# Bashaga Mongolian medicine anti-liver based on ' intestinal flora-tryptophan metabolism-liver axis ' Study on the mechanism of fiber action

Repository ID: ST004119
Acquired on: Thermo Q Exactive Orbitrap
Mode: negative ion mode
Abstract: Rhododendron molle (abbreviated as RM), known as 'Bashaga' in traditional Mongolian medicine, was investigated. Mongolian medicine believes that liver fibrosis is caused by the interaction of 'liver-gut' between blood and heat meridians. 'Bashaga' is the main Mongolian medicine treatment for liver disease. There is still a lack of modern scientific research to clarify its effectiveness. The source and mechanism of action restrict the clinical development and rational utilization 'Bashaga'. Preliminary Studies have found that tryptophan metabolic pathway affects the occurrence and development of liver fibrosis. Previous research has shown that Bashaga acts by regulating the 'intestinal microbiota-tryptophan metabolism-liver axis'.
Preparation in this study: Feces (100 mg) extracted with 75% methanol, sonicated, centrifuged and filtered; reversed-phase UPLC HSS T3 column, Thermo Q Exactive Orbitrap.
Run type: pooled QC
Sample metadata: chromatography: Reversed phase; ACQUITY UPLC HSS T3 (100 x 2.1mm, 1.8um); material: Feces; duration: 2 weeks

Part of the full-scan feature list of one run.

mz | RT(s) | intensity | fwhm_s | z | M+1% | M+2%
321.2433 | 558 | 1.6e5 | 13 | - | - | -
592.2626 | 558 | 1.5e5 | 9 | - | - | -
609.2522 | 558 | 1.5e5 | 9 | - | - | -
589.3023 | 558 | 1.4e5 | 6 | - | - | -
220.8724 | 558 | 1.4e5 | 9 | - | - | -
383.3166 | 558 | 1.4e5 | 26 | 1 | 32 | -
338.8586 | 558 | 1.3e5 | 149 | - | - | -
532.3016 | 558 | 1.3e5 | 9 | - | - | -
189.8608 | 558 | 1.2e5 | 6 | - | - | -
169.8332 | 558 | 1.2e5 | 9 | - | - | -
119.8986 | 558 | 1.1e5 | 11 | - | - | -
539.1716 | 558 | 9.9e4 | 15 | - | - | -
176.8424 | 558 | 9.7e4 | 13 | - | - | -
151.8886 | 558 | 8.9e4 | 9 | - | - | -
507.2336 | 558 | 8.6e4 | 17 | - | - | -
411.2206 | 558 | 8.4e4 | 9 | - | - | -
167.8358 | 558 | 8.3e4 | 11 | - | - | -
148.9691 | 558 | 8.0e4 | 9 | - | - | -
244.8964 | 558 | 7.7e4 | 9 | - | - | -
170.8865 | 558 | 7.2e4 | 11 | - | - | -
178.8425 | 558 | 6.9e4 | 9 | - | - | -
643.4199 | 558 | 5.4e4 | 13 | - | - | -
328.0522 | 558 | 4.3e4 | 15 | - | - | -
474.3670 | 558 | 3.8e4 | 17 | - | - | -
336.8586 | 560 | 5.0e5 | 47 | - | - | -
567.3328 | 560 | 1.3e5 | 7 | 1 | 52 | -
356.2806 | 560 | 1.3e5 | 9 | - | - | -
463.3431 | 560 | 5.9e4 | 9 | - | - | -
571.3997 | 560 | 5.7e4 | 11 | - | - | -
494.7894 | 560 | 4.3e4 | 28 | - | - | -
207.1018 | 560 | 2.4e4 | 47 | - | - | -
475.3428 | 562 | 5.1e5 | 9 | 1 | 28 | -
538.3231 | 562 | 3.5e5 | 9 | - | - | -
511.3049 | 562 | 1.5e5 | 9 | - | - | -
495.3109 | 562 | 8.7e4 | 28 | - | - | -
429.3008 | 562 | 6.2e4 | 9 | - | - | -
351.1268 | 562 | 5.8e4 | 7 | - | - | -
477.3585 | 562 | 3.5e4 | 15 | - | - | -
248.9215 | 562 | 2.5e4 | 32 | - | - | -
117.9309 | 562 | 2.4e4 | 45 | - | - | -
294.8305 | 562 | 2.4e4 | 35 | - | - | -
132.9223 | 564 | 3.7e5 | 39 | - | - | -
594.3774 | 564 | 3.6e5 | 11 | - | - | -
173.9252 | 564 | 2.3e5 | 41 | - | - | -
459.3117 | 564 | 2.2e5 | 9 | 1 | 28 | -
621.4008 | 564 | 1.6e5 | 6 | - | - | -
440.1190 | 564 | 1.4e5 | 6 | - | - | -
564.3384 | 564 | 1.0e5 | 9 | - | - | -
476.0955 | 564 | 8.8e4 | 6 | - | - | -
714.4704 | 564 | 7.2e4 | 82 | - | - | -
606.4451 | 564 | 4.3e4 | 49 | - | - | -
165.8935 | 564 | 3.8e4 | 21 | - | - | -
275.9058 | 564 | 3.4e4 | 39 | - | - | -
637.4675 | 564 | 3.2e4 | 13 | - | - | -
171.9460 | 564 | 3.1e4 | 69 | - | - | -
259.8161 | 564 | 2.9e4 | 28 | - | - | -
427.2851 | 567 | 2.1e5 | 6 | - | - | -
283.2278 | 567 | 1.7e5 | 11 | - | - | -
533.3843 | 567 | 3.8e4 | 47 | - | - | -
738.5063 | 567 | 3.6e4 | 13 | - | - | -
174.9254 | 567 | 3.1e4 | 17 | - | - | -
228.9043 | 567 | 2.6e4 | 13 | - | - | -
408.7889 | 567 | 2.3e4 | 15 | - | - | -
413.3060 | 569 | 3.7e5 | 9 | 1 | 25 | -
499.3096 | 569 | 8.5e4 | 21 | - | - | -
235.8435 | 569 | 4.9e4 | 19 | - | - | -
481.3534 | 569 | 4.8e4 | 22 | - | - | -
537.2441 | 569 | 4.7e4 | 17 | - | - | -
517.0757 | 569 | 3.6e4 | 13 | - | - | -
619.4211 | 569 | 3.5e4 | 32 | - | - | -
519.0724 | 569 | 3.4e4 | 11 | - | - | -
191.1070 | 569 | 3.2e4 | 13 | - | - | -
521.0709 | 569 | 3.1e4 | 17 | - | - | -
242.8872 | 569 | 3.0e4 | 9 | - | - | -
217.9004 | 569 | 2.9e4 | 11 | - | - | -
355.8492 | 569 | 2.8e4 | 13 | - | - | -
426.8284 | 569 | 2.8e4 | 11 | - | - | -
220.8216 | 569 | 2.7e4 | 24 | - | - | -
384.7658 | 569 | 2.7e4 | 13 | - | - | -
356.2806 | 571 | 3.2e5 | 9 | - | - | -
129.9351 | 571 | 1.3e5 | 43 | - | - | -
163.8964 | 571 | 1.2e5 | 17 | - | - | -
205.8390 | 571 | 1.2e5 | 17 | - | - | -
297.7332 | 571 | 1.0e5 | 11 | - | - | -
201.8583 | 571 | 9.0e4 | 19 | - | - | -
435.3113 | 571 | 8.0e4 | 15 | 1 | 18 | -
215.8679 | 571 | 7.5e4 | 21 | - | - | -
119.9063 | 571 | 6.5e4 | 19 | - | - | -
253.7936 | 571 | 6.0e4 | 11 | - | - | -
219.8449 | 571 | 5.7e4 | 11 | - | - | -
157.8618 | 571 | 4.9e4 | 13 | - | - | -
492.1087 | 571 | 4.7e4 | 21 | - | - | -
299.7303 | 571 | 4.2e4 | 9 | - | - | -
358.8412 | 571 | 4.1e4 | 13 | - | - | -
163.8459 | 571 | 4.0e4 | 11 | - | - | -
255.7908 | 571 | 3.9e4 | 11 | - | - | -
232.8584 | 571 | 3.9e4 | 21 | - | - | -
209.8333 | 571 | 3.8e4 | 9 | - | - | -
178.8332 | 571 | 3.6e4 | 11 | - | - | -
569.1819 | 571 | 3.4e4 | 9 | - | - | -
154.8677 | 571 | 3.3e4 | 26 | - | - | -
324.8460 | 571 | 3.0e4 | 11 | - | - | -
191.8456 | 571 | 2.7e4 | 30 | - | - | -
359.8629 | 571 | 2.5e4 | 19 | - | - | -
123.0075 | 571 | 2.4e4 | 43 | - | - | -
474.8339 | 573 | 2.5e4 | 36 | - | - | -
484.7897 | 573 | 2.3e4 | 17 | - | - | -
433.3320 | 575 | 2.8e5 | 11 | 1 | 29 | -
720.5128 | 575 | 1.2e5 | 6 | - | - | -
471.3477 | 575 | 1.0e5 | 9 | - | - | -
509.3843 | 575 | 3.2e4 | 26 | - | - | -
455.3168 | 577 | 3.6e5 | 8 | - | - | -
473.2884 | 577 | 3.5e5 | 8 | - | - | -
397.1687 | 577 | 3.3e5 | 8 | - | - | -
427.2826 | 577 | 3.3e5 | 8 | 1 | 26 | -
451.2006 | 577 | 2.7e5 | 6 | - | - | -
593.3693 | 577 | 1.7e5 | 8 | - | - | -
321.0434 | 577 | 7.5e4 | 21 | - | - | -
521.2938 | 577 | 7.4e4 | 26 | - | - | -
499.3469 | 577 | 7.3e4 | 21 | - | - | -
301.0332 | 577 | 6.9e4 | 24 | - | - | -
347.2590 | 577 | 5.8e4 | 15 | - | - | -
503.2108 | 577 | 5.1e4 | 13 | - | - | -
498.7840 | 577 | 4.1e4 | 13 | - | - | -
471.3109 | 579 | 4.2e5 | 8 | 1 | 24 | -
564.3384 | 579 | 3.8e5 | 11 | 1 | 31 | -
478.1343 | 579 | 3.6e5 | 8 | 1 | 23 | 58
553.1199 | 579 | 3.0e5 | 8 | 1 | 36 | 13
514.1110 | 579 | 2.9e5 | 11 | 1 | 22 | 95
452.1873 | 579 | 2.4e5 | 8 | - | - | -
498.1922 | 579 | 2.2e5 | 8 | - | - | -
537.3203 | 579 | 1.9e5 | 11 | 1 | 51 | -
436.1918 | 579 | 1.7e5 | 11 | 1 | 37 | -
437.2362 | 579 | 1.6e5 | 15 | - | - | -
488.1640 | 579 | 1.5e5 | 8 | - | - | -
715.4744 | 579 | 4.3e4 | 41 | - | - | -
420.1163 | 579 | 3.7e4 | 8 | - | - | -
543.3361 | 579 | 3.5e4 | 11 | - | - | -
411.1267 | 579 | 3.4e4 | 11 | - | - | -
118.8984 | 582 | 2.6e5 | 19 | - | - | -
452.2783 | 582 | 1.8e5 | 21 | 1 | 25 | -
134.8879 | 582 | 1.2e5 | 17 | - | - | -
145.0505 | 582 | 9.7e4 | 13 | - | - | -
501.3430 | 582 | 9.3e4 | 13 | - | - | -
382.2960 | 582 | 8.4e4 | 13 | - | - | -
518.1050 | 582 | 7.8e4 | 17 | - | - | -
115.9152 | 582 | 7.1e4 | 28 | - | - | -
116.9311 | 582 | 6.5e4 | 110 | - | - | -
409.3321 | 582 | 5.3e4 | 15 | - | - | -
299.9185 | 582 | 3.8e4 | 17 | - | - | -
619.2784 | 582 | 3.5e4 | 13 | - | - | -
268.7790 | 582 | 3.2e4 | 17 | - | - | -
132.9223 | 584 | 4.5e5 | 17 | - | - | -
150.8884 | 584 | 3.1e5 | 19 | - | - | -
436.3512 | 584 | 3.1e5 | 26 | 1 | 16 | -
192.9281 | 584 | 1.8e5 | 80 | - | - | -
498.3440 | 584 | 1.7e5 | 15 | - | - | -
605.4421 | 584 | 1.0e5 | 69 | - | - | -
258.9157 | 584 | 9.4e4 | 69 | - | - | -
471.3252 | 584 | 8.6e4 | 11 | - | - | -
247.8921 | 584 | 7.4e4 | 11 | - | - | -
394.8903 | 584 | 6.6e4 | 39 | - | - | -
415.2850 | 584 | 6.5e4 | 11 | - | - | -
260.9161 | 584 | 6.2e4 | 28 | - | - | -
326.9033 | 584 | 6.1e4 | 73 | - | - | -
603.4260 | 584 | 5.7e4 | 11 | - | - | -
451.1792 | 584 | 5.0e4 | 8 | - | - | -
552.3668 | 584 | 4.8e4 | 9 | - | - | -
134.8517 | 584 | 4.7e4 | 19 | - | - | -
151.8886 | 584 | 4.5e4 | 13 | - | - | -
437.3275 | 584 | 4.5e4 | 11 | - | - | -
447.3115 | 584 | 3.9e4 | 24 | - | - | -
148.9379 | 584 | 3.6e4 | 15 | - | - | -
464.2838 | 584 | 3.2e4 | 17 | - | - | -
406.1451 | 586 | 5.3e5 | 9 | 1 | 27 | -
555.2779 | 586 | 5.2e5 | 6 | - | - | -
518.3728 | 586 | 4.6e5 | 6 | - | - | -
528.4017 | 586 | 3.2e5 | 6 | - | - | -
375.1481 | 586 | 2.9e5 | 11 | - | - | -
118.9256 | 586 | 2.4e5 | 21 | - | - | -
616.1944 | 586 | 1.7e5 | 9 | - | - | -
393.1374 | 586 | 1.6e5 | 6 | - | - | -
461.3275 | 586 | 1.6e5 | 13 | 1 | 18 | -
138.8888 | 586 | 1.5e5 | 21 | - | - | -
425.1479 | 586 | 1.4e5 | 6 | - | - | -
134.8886 | 586 | 1.2e5 | 13 | - | - | -
162.9128 | 586 | 8.5e4 | 15 | - | - | -
194.9235 | 586 | 7.9e4 | 56 | - | - | -
464.1500 | 586 | 7.3e4 | 6 | - | - | -
539.2988 | 586 | 6.7e4 | 17 | - | - | -
459.3481 | 586 | 6.4e4 | 21 | - | - | -
612.3142 | 586 | 6.1e4 | 19 | 1 | 58 | -
629.4396 | 586 | 6.1e4 | 21 | - | - | -
457.3321 | 586 | 6.1e4 | 6 | - | - | -
148.9691 | 586 | 5.7e4 | 9 | - | - | -
178.8393 | 586 | 5.5e4 | 11 | - | - | -
329.0281 | 586 | 5.2e4 | 28 | - | - | -
136.8851 | 586 | 4.4e4 | 13 | - | - | -
169.8329 | 586 | 4.3e4 | 9 | - | - | -
119.8986 | 586 | 3.7e4 | 21 | - | - | -
